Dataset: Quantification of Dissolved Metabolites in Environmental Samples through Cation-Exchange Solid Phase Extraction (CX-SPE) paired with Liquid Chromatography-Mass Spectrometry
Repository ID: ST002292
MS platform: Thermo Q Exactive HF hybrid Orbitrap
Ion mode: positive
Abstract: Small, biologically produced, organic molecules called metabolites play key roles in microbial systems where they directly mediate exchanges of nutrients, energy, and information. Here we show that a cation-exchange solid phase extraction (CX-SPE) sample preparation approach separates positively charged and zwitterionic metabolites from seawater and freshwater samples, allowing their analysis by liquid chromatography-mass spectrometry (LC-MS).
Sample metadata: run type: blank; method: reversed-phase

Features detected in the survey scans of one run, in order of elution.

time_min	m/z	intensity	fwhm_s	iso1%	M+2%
1.08	152.017	1.1e5	20	-	-
1.08	124.112	1.1e5	3	-	-
1.08	127.058	1.0e5	1	-	-
1.08	246.026	9.0e4	2	-	-
1.08	155.560	8.8e4	2	-	-
1.08	252.045	8.7e4	2	-	-
1.08	152.107	8.3e4	14	-	-
1.08	102.055	6.4e4	23	-	-
1.08	132.073	3.9e5	2	-	-
1.08	114.049	3.7e5	2	-	-
1.08	215.028	3.3e5	2	-	-
1.08	226.129	3.2e5	2	-	-
1.08	579.926	3.2e5	2	-	-
1.08	269.086	3.1e5	2	-	-
1.08	279.029	2.8e5	3	-	-
1.08	250.048	2.7e5	3	-	-
1.08	170.562	2.6e5	2	-	-
1.08	114.534	2.5e5	2	-	-
1.08	404.137	2.4e5	2	-	-
1.08	303.112	2.4e5	2	-	-
1.08	147.056	2.2e5	2	-	-
1.08	265.055	2.1e5	2	-	-
1.08	272.027	1.7e5	2	-	-
1.08	339.089	1.7e5	2	-	-
1.08	324.990	1.5e5	2	-	-
1.08	246.070	1.5e5	2	-	-
1.08	167.068	1.4e5	2	-	-
1.08	349.118	1.3e5	1	-	-
1.08	287.043	1.3e5	2	-	-
1.08	323.091	1.3e5	2	-	-
1.08	229.073	1.3e5	18	-	-
1.08	128.071	1.2e5	5	-	-
1.08	138.566	1.0e5	2	-	-
1.08	169.069	1.0e5	2	-	-
1.08	586.442	1.0e5	2	-	-
1.08	221.075	7.6e4	2	-	-
1.08	114.965	6.9e4	21	-	-
1.09	157.084	2.7e5	4	-	-
1.09	288.071	2.4e5	2	-	-
1.09	232.583	2.0e5	2	-	-
1.09	233.060	2.0e5	2	-	-
1.09	222.536	1.7e5	6	-	-
1.09	251.076	1.2e5	2	-	-
1.09	149.014	8.2e4	26	-	-
1.09	154.048	8.1e4	2	-	-
1.09	168.060	6.8e4	1	-	-
1.09	116.071	3.0e5	6	-	-
1.09	203.013	2.0e5	3	-	-
1.09	385.293	1.2e5	2	-	-
1.09	300.202	1.2e5	3	-	-
1.09	272.171	1.0e5	3	-	-
1.09	163.097	9.7e4	2	-	-
1.10	221.024	1.6e5	4	-	-
1.10	109.023	8.4e4	7	-	-
1.10	212.023	6.6e4	2	-	-
1.10	214.029	5.6e4	15	-	-
1.10	91.028	1.2e5	12	-	-
1.10	102.533	7.1e4	3	-	-
1.10	183.988	6.5e4	5	-	-
1.11	136.076	1.9e5	3	-	-
1.11	244.040	1.4e5	3	-	-
1.11	157.123	9.6e4	6	-	-
1.11	235.980	7.1e4	68	-	-
1.11	404.027	6.3e4	4	-	-
1.11	248.051	6.3e4	2	-	-
1.11	259.116	1.5e5	4	-	-
1.11	325.595	1.0e5	2	-	-
1.11	418.970	8.0e4	3	-	-
1.11	169.122	7.6e4	28	-	-
1.11	116.972	7.2e4	22	-	-
1.11	126.119	6.8e4	2	-	-
1.11	110.099	6.0e4	2	-	-
1.11	193.978	5.8e4	7	-	-
1.11	259.033	5.4e4	2	-	-
1.11	129.020	4.8e4	2	-	-
1.12	109.092	1.5e5	2	-	-
1.12	237.001	9.1e4	9	-	-
1.12	160.987	5.2e4	3	-	-
1.12	180.003	9.9e4	21	-	-
1.12	630.438	7.9e4	7	-	-
1.13	111.021	3.6e5	16	-	-
1.13	236.128	3.4e5	4	-	-
1.13	156.991	1.5e5	14	-	-
1.13	214.972	8.1e4	15	-	-
1.13	117.960	7.4e4	9	-	-
1.13	101.071	6.8e4	5	-	-
1.13	141.984	6.6e4	2	-	-
1.13	242.968	5.9e4	15	-	-
1.13	166.086	1.5e5	3	-	-
1.13	110.522	1.4e5	3	-	-
1.13	120.081	1.2e5	3	-	-
1.13	133.975	6.8e4	3	-	-
1.13	208.985	6.6e4	6	-	-
1.13	123.081	6.3e4	13	-	-
1.13	186.185	6.2e4	3	-	-
1.14	125.038	9.5e4	13	-	-
1.14	189.001	8.9e4	15	-	-
1.14	124.076	8.0e4	4	-	-
1.14	99.014	7.6e4	13	-	-
1.14	139.030	7.0e4	31	-	-
1.14	236.977	6.6e4	27	-	-
1.14	570.391	6.4e4	7	-	-
1.14	189.060	5.1e4	2	-	-
1.14	178.971	4.8e4	3	-	-
1.14	127.076	1.5e5	6	-	-
1.14	412.965	7.3e4	2	-	-
1.14	317.923	7.1e4	6	-	-
1.14	189.034	6.9e4	11	-	-
1.14	130.087	6.6e4	7	-	-
1.14	149.016	6.0e4	58	-	-
1.14	204.967	5.5e4	3	-	-
1.15	181.026	1.9e5	2	-	-
1.15	96.045	1.7e5	3	-	-
1.15	356.281	1.4e5	3	-	-
1.15	302.947	6.6e4	41	-	-
1.15	402.946	6.2e4	5	-	-
1.15	199.170	5.3e4	20	-	-
1.15	177.552	4.8e4	5	-	-
1.15	226.084	1.6e5	2	-	-
1.15	400.273	1.0e5	2	-	-
1.15	384.936	8.8e4	8	-	-
1.15	192.115	8.2e4	2	-	-
1.15	198.053	7.1e4	2	-	-
1.15	191.050	6.8e4	2	-	-
1.16	149.081	2.1e5	2	-	-
1.16	139.924	8.0e4	20	-	-
1.16	394.269	6.1e4	3	-	-
1.16	132.102	5.6e4	3	-	-
1.16	247.116	5.0e4	3	-	-
1.16	155.993	4.9e4	2	-	-
1.16	110.522	1.1e5	2	-	-
1.16	166.123	8.8e4	3	-	-
1.16	576.890	8.6e4	9	-	-
1.16	180.087	6.5e4	19	-	-
1.16	184.043	6.0e4	12	-	-
1.16	159.055	4.8e4	5	-	-
1.17	238.144	2.6e5	4	-	-
1.17	196.998	1.0e5	9	-	-
1.17	194.139	7.7e4	2	-	-
1.17	242.924	7.5e4	33	-	-
1.17	183.988	6.9e4	5	-	-
1.17	265.910	6.6e4	44	-	-
1.17	170.097	5.5e4	6	-	-
1.17	200.014	5.4e4	5	-	-
1.18	581.882	8.1e4	12	-	-
1.18	97.515	6.6e4	25	-	-
1.18	226.921	5.8e4	6	-	-
1.18	151.076	5.1e4	2	-	-
1.18	159.965	4.9e4	2	-	-
1.19	210.951	4.9e4	10	-	-
1.19	291.445	6.3e4	3	-	-
1.19	139.963	5.4e4	3	-	-
1.20	165.112	2.3e5	2	-	-
1.20	120.033	8.4e4	4	-	-
1.20	141.047	5.3e4	7	-	-
1.20	123.117	5.2e4	13	-	-
1.20	187.094	2.2e5	3	-	-
1.20	201.074	1.2e5	3	-	-
1.20	210.170	1.2e5	2	-	-
1.20	350.277	6.6e4	7	-	-
1.20	182.139	6.2e4	2	-	-
1.20	141.921	5.8e4	5	-	-
1.20	252.960	5.6e4	3	-	-
1.21	97.029	2.7e5	3	-	-
1.21	111.056	7.6e4	8	-	-
1.21	298.042	7.1e4	10	-	-
1.21	349.073	5.5e4	4	-	-
1.21	262.029	5.2e4	3	-	-
1.21	98.985	5.0e4	6	-	-
1.21	157.898	4.9e4	5	-	-
1.21	213.278	6.5e4	10	-	-
1.21	235.040	5.9e4	3	-	-
1.21	124.019	5.8e4	12	-	-
1.21	199.001	5.6e4	8	-	-
1.21	216.968	5.5e4	8	-	-
1.21	133.968	5.3e4	9	-	-
1.22	252.160	1.1e5	4	-	-
1.22	180.160	1.0e5	3	-	-
1.22	236.950	6.3e4	31	-	-
1.22	155.993	5.1e4	3	-	-
1.22	157.084	3.3e5	3	-	-
1.23	150.092	1.4e5	8	-	-
1.23	110.522	9.2e4	4	-	-
1.23	205.066	8.9e4	3	-	-
1.23	177.552	5.4e4	2	-	-
1.23	244.949	5.7e4	8	-	-
1.23	135.946	5.3e4	6	-	-
1.23	111.541	4.9e4	3	-	-
1.24	220.051	7.5e4	15	-	-
1.24	171.102	6.9e4	14	-	-
1.24	277.098	6.4e4	8	-	-
1.24	131.082	5.8e4	4	-	-
1.24	252.046	5.3e4	3	-	-
1.24	99.004	1.2e5	8	-	-
1.24	233.112	5.1e4	4	-	-
1.25	173.071	4.8e4	2	-	-
1.25	138.092	1.5e5	3	-	-
1.26	218.529	6.7e4	13	-	-
1.26	102.128	6.5e4	2	-	-
1.26	214.906	6.2e4	9	-	-
